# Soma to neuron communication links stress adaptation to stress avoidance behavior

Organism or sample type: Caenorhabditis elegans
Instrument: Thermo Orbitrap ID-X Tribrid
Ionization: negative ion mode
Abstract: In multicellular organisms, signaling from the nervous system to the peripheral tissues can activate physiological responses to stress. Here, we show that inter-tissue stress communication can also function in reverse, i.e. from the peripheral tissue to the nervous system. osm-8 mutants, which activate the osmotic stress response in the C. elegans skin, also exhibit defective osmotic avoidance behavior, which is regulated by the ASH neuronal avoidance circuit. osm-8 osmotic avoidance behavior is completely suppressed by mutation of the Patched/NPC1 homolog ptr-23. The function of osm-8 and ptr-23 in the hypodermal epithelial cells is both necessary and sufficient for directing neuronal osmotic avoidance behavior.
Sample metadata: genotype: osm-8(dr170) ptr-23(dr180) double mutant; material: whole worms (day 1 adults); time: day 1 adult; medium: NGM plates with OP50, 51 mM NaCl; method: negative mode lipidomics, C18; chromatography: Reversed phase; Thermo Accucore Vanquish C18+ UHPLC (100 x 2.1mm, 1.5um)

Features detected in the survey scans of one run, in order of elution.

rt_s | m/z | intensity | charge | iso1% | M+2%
412 | 888.5955 | 1.5e5 | 1 | 66 | -
412 | 810.5065 | 8.4e4 | - | - | -
412 | 313.0783 | 7.3e4 | - | - | -
412 | 705.4491 | 5.9e4 | - | - | -
414 | 445.3531 | 1.8e5 | - | - | -
414 | 732.4602 | 7.0e4 | - | - | -
415 | 810.5281 | 3.6e5 | 1 | 52 | 16
417 | 563.2350 | 3.3e5 | 1 | 33 | -
417 | 900.5952 | 8.1e4 | 1 | 58 | -
417 | 712.5518 | 6.5e4 | - | - | -
417 | 760.5487 | 6.3e4 | - | - | -
417 | 674.4758 | 5.0e4 | - | - | -
418 | 776.5476 | 1.7e5 | 1 | 54 | -
418 | 1024.5493 | 6.0e4 | - | - | -
418 | 523.3615 | 5.1e4 | - | - | -
420 | 775.4547 | 6.5e4 | - | - | -
420 | 331.2125 | 6.0e4 | - | - | -
420 | 479.2129 | 4.6e4 | - | - | -
420 | 453.3581 | 4.6e4 | - | - | -
420 | 864.4788 | 4.3e4 | - | - | -
420 | 551.3071 | 4.2e4 | - | - | -
422 | 583.1889 | 1.8e5 | 1 | 41 | 18
422 | 645.2951 | 7.2e4 | - | - | -
422 | 573.3947 | 4.7e4 | - | - | -
422 | 471.2959 | 4.7e4 | - | - | -
422 | 344.1792 | 4.5e4 | - | - | -
422 | 700.4913 | 4.1e4 | - | - | -
423 | 942.5461 | 3.6e5 | 1 | 61 | 20
423 | 339.3265 | 1.3e5 | - | - | -
423 | 261.1705 | 5.3e4 | - | - | -
423 | 416.2004 | 5.0e4 | - | - | -
423 | 589.2863 | 4.9e4 | - | - | -
423 | 455.3738 | 4.5e4 | - | - | -
425 | 796.5126 | 2.4e5 | 1 | 61 | -
425 | 760.5127 | 1.8e5 | 1 | 59 | -
425 | 846.5283 | 9.7e4 | 1 | 52 | -
425 | 267.1600 | 5.5e4 | - | - | -
425 | 281.1757 | 4.6e4 | - | - | -
425 | 439.3061 | 4.4e4 | - | - | -
425 | 547.2390 | 4.2e4 | - | - | -
425 | 258.1426 | 4.2e4 | - | - | -
426 | 863.5188 | 1.1e5 | 1 | 42 | -
426 | 904.5310 | 6.0e4 | - | - | -
426 | 435.1868 | 4.8e4 | - | - | -
426 | 587.3069 | 4.5e4 | - | - | -
428 | 780.5181 | 6.8e4 | - | - | -
429 | 778.5023 | 1.4e5 | 1 | 36 | -
429 | 415.3424 | 1.2e5 | - | - | -
429 | 930.5466 | 1.0e5 | - | - | -
429 | 379.2828 | 6.2e4 | - | - | -
429 | 376.2055 | 4.5e4 | - | - | -
431 | 497.3478 | 4.2e4 | - | - | -
431 | 319.2124 | 4.2e4 | - | - | -
432 | 731.4651 | 2.4e5 | 1 | 50 | -
432 | 503.2134 | 8.1e4 | - | - | -
432 | 465.3561 | 6.2e4 | - | - | -
432 | 443.3010 | 5.5e4 | - | - | -
432 | 345.1186 | 4.9e4 | - | - | -
432 | 565.2863 | 4.8e4 | - | - | -
434 | 507.3663 | 2.1e5 | 1 | 33 | -
434 | 423.3839 | 1.6e5 | 1 | 35 | -
434 | 657.5093 | 1.3e5 | - | - | -
434 | 369.1551 | 8.0e4 | - | - | -
435 | 397.3319 | 1.2e5 | - | - | -
435 | 693.4493 | 1.2e5 | - | - | -
435 | 517.2290 | 8.7e4 | - | - | -
435 | 471.2959 | 5.1e4 | - | - | -
435 | 543.2808 | 4.5e4 | - | - | -
435 | 416.0215 | 4.3e4 | - | - | -
437 | 858.5853 | 1.2e5 | 1 | 67 | -
437 | 368.3166 | 1.2e5 | - | - | -
437 | 418.2160 | 7.5e4 | - | - | -
437 | 437.2024 | 4.2e4 | - | - | -
437 | 477.1971 | 4.1e4 | - | - | -
438 | 968.5618 | 3.3e5 | 1 | 63 | 22
438 | 889.5337 | 9.6e4 | 1 | 63 | -
438 | 872.5432 | 9.4e4 | 1 | 84 | -
438 | 397.2591 | 5.8e4 | - | - | -
438 | 453.3581 | 5.4e4 | - | - | -
438 | 760.5485 | 5.2e4 | - | - | -
438 | 476.2579 | 5.0e4 | - | - | -
438 | 381.3005 | 4.6e4 | - | - | -
440 | 782.4964 | 7.9e4 | - | - | -
440 | 786.5066 | 7.1e4 | - | - | -
440 | 573.2914 | 5.3e4 | - | - | -
440 | 371.1343 | 4.8e4 | - | - | -
440 | 862.5155 | 4.4e4 | - | - | -
440 | 270.2154 | 4.1e4 | - | - | -
441 | 584.1899 | 6.3e4 | - | - | -
441 | 253.1807 | 4.4e4 | - | - | -
441 | 405.2489 | 4.3e4 | - | - | -
443 | 880.5699 | 4.9e4 | - | - | -
444 | 776.5491 | 1.7e5 | - | - | -
444 | 457.4257 | 1.2e5 | - | - | -
446 | 963.5194 | 1.2e5 | 1 | 59 | -
446 | 756.5171 | 9.6e4 | - | - | -
446 | 583.4576 | 7.0e4 | - | - | -
446 | 880.5310 | 4.4e4 | - | - | -
446 | 288.1168 | 4.2e4 | - | - | -
447 | 760.5125 | 1.8e5 | 1 | 48 | -
